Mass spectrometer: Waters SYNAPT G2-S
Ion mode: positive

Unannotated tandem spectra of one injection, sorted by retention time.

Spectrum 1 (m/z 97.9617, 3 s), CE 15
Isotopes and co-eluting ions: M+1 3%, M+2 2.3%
51.485 999

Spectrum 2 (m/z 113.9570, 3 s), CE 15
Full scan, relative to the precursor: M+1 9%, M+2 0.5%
97.968 999

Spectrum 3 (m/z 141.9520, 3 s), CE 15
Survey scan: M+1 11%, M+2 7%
61.093 571
97.962 476
102.005 999
128.058 542

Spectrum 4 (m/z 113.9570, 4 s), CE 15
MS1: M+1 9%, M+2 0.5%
72.930 999

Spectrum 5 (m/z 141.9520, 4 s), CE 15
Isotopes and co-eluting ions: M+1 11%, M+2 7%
60.978 559
97.962 999

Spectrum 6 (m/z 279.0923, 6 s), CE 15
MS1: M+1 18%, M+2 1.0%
62.910 26
94.997 51
105.966 30
116.927 50
128.052 67
129.058 45
133.010 28
148.902 36
165.905 44
171.030 40
173.045 59
173.051 104
174.988 21
175.918 22
183.030 57
184.034 45
189.896 48
201.042 999
202.044 108
202.050 36
203.048 78
214.756 24
217.870 28
226.241 27
226.980 20
261.231 48
279.096 745

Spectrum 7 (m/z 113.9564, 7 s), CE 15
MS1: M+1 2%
111.501 999

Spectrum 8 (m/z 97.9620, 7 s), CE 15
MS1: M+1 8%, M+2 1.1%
87.186 999

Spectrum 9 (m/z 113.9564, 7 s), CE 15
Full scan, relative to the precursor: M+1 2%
113.266 999

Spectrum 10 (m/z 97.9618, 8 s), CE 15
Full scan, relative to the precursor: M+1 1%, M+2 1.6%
82.221 999

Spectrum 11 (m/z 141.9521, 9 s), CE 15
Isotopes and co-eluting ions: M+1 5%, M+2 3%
97.051 999

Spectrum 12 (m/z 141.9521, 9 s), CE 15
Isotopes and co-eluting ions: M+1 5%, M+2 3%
104.003 999
